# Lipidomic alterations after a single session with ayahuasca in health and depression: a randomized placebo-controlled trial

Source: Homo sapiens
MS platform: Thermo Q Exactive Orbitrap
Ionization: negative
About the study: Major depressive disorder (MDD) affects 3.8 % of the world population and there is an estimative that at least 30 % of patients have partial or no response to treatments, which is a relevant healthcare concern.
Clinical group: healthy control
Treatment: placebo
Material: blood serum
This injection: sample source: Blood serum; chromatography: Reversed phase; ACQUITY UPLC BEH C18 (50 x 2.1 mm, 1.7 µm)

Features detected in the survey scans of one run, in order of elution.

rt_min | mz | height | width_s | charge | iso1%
5.69 | 424.856 | 8.0e4 | 39 | - | -
5.70 | 415.307 | 1.6e5 | 7 | - | -
5.70 | 141.062 | 1.2e5 | 8 | - | -
5.70 | 146.960 | 1.2e5 | 11 | - | -
5.72 | 492.247 | 7.4e4 | 11 | - | -
5.73 | 375.166 | 8.3e4 | 68 | - | -
5.74 | 221.999 | 9.9e4 | 43 | - | -
5.74 | 336.894 | 9.3e4 | 53 | - | -
5.74 | 286.951 | 8.1e4 | 4 | - | -
5.74 | 412.951 | 7.4e4 | 59 | - | -
5.75 | 176.981 | 1.2e5 | 11 | - | -
5.75 | 387.203 | 8.9e4 | 40 | - | -
5.75 | 619.300 | 8.8e4 | 18 | - | -
5.75 | 301.130 | 8.0e4 | 6 | - | -
5.75 | 253.145 | 7.8e4 | 10 | - | -
5.75 | 356.977 | 7.6e4 | 19 | - | -
5.76 | 216.917 | 1.4e5 | 39 | - | -
5.76 | 393.905 | 9.9e4 | 27 | - | -
5.76 | 255.124 | 7.3e4 | 23 | - | -
5.78 | 141.053 | 1.2e5 | 12 | - | -
5.79 | 140.986 | 9.5e4 | 41 | - | -
5.80 | 141.062 | 1.4e5 | 10 | - | -
5.80 | 223.798 | 7.8e4 | 10 | - | -
5.80 | 231.087 | 7.4e4 | 4 | - | -
5.81 | 141.011 | 2.6e5 | 19 | - | -
5.81 | 197.963 | 1.8e5 | 117 | - | -
5.81 | 372.865 | 9.0e4 | 12 | - | -
5.82 | 329.161 | 9.8e4 | 22 | - | -
5.84 | 217.017 | 1.2e5 | 12 | - | -
5.84 | 375.293 | 1.1e5 | 12 | - | -
5.84 | 171.066 | 7.7e4 | 38 | - | -
5.85 | 689.558 | 8.7e4 | 6 | - | -
5.86 | 217.089 | 1.4e5 | 50 | - | -
5.86 | 176.981 | 1.0e5 | 15 | - | -
5.86 | 319.034 | 7.9e4 | 15 | - | -
5.86 | 465.334 | 7.4e4 | 3 | - | -
5.86 | 508.813 | 7.4e4 | 24 | - | -
5.86 | 225.113 | 7.3e4 | 10 | - | -
5.87 | 336.952 | 7.5e4 | 12 | - | -
5.89 | 134.865 | 2.5e5 | 56 | - | -
5.89 | 259.155 | 7.4e4 | 18 | - | -
5.90 | 233.979 | 8.2e4 | 60 | - | -
5.90 | 227.092 | 7.2e4 | 17 | - | -
5.92 | 141.011 | 2.6e5 | 18 | - | -
5.92 | 229.144 | 8.9e4 | 123 | - | -
5.93 | 407.265 | 8.2e4 | 6 | - | -
5.95 | 146.960 | 1.2e5 | 10 | - | -
5.95 | 517.004 | 7.4e4 | 18 | - | -
5.96 | 290.906 | 8.5e4 | 32 | - | -
5.96 | 149.061 | 8.4e4 | 65 | - | -
5.96 | 231.087 | 7.2e4 | 14 | - | -
5.97 | 141.012 | 1.9e5 | 7 | - | -
5.97 | 139.023 | 8.8e4 | 29 | - | -
5.97 | 283.192 | 7.7e4 | 12 | - | -
5.98 | 217.017 | 1.4e5 | 22 | - | -
5.98 | 129.019 | 8.7e4 | 40 | - | -
5.98 | 189.007 | 8.6e4 | 23 | - | -
5.98 | 157.994 | 7.5e4 | 8 | - | -
5.98 | 327.254 | 7.1e4 | 11 | - | -
6.00 | 415.307 | 1.4e5 | 11 | - | -
6.00 | 261.134 | 7.9e4 | 6 | - | -
6.00 | 347.878 | 7.6e4 | 31 | - | -
6.00 | 139.007 | 7.2e4 | 11 | - | -
6.01 | 301.166 | 7.2e4 | 17 | - | -
6.02 | 229.045 | 7.8e4 | 22 | - | -
6.03 | 246.994 | 9.2e4 | 32 | - | -
6.05 | 155.108 | 8.3e4 | 18 | - | -
6.05 | 543.230 | 8.1e4 | 13 | - | -
6.06 | 140.972 | 1.3e5 | 33 | - | -
6.06 | 344.999 | 9.9e4 | 65 | - | -
6.06 | 457.999 | 9.8e4 | 7 | - | -
6.06 | 175.098 | 8.4e4 | 10 | - | -
6.07 | 141.063 | 1.1e5 | 18 | - | -
6.07 | 139.076 | 7.8e4 | 8 | - | -
6.07 | 313.239 | 7.7e4 | 34 | - | -
6.07 | 356.977 | 7.5e4 | 25 | - | -
6.09 | 241.145 | 1.1e5 | 79 | - | -
6.09 | 217.108 | 8.4e4 | 19 | - | -
6.09 | 234.929 | 7.2e4 | 10 | - | -
6.09 | 117.056 | 7.1e4 | 15 | - | -
6.11 | 309.280 | 2.4e5 | 6 | - | -
6.11 | 146.960 | 1.4e5 | 14 | - | -
6.11 | 165.041 | 8.9e4 | 34 | - | -
6.12 | 140.973 | 1.0e5 | 11 | - | -
6.13 | 216.919 | 1.3e5 | 18 | - | -
6.13 | 480.309 | 1.3e5 | 7 | - | -
6.14 | 415.234 | 9.7e4 | 76 | - | -
6.14 | 125.043 | 9.5e4 | 39 | - | -
6.16 | 604.362 | 8.8e4 | 9 | - | -
6.17 | 465.342 | 1.6e5 | 66 | - | -
6.18 | 508.357 | 9.9e4 | 21 | - | -
6.18 | 169.017 | 7.9e4 | 47 | - | -
6.18 | 286.951 | 7.3e4 | 20 | - | -
6.19 | 215.165 | 7.2e4 | 40 | - | -
6.20 | 389.182 | 7.5e4 | 55 | - | -
6.20 | 479.324 | 7.5e4 | 5 | - | -
6.22 | 257.240 | 8.5e4 | 68 | - | -
6.22 | 122.025 | 7.4e4 | 10 | - | -
6.23 | 301.166 | 7.2e4 | 10 | - | -
6.23 | 245.103 | 7.2e4 | 9 | - | -
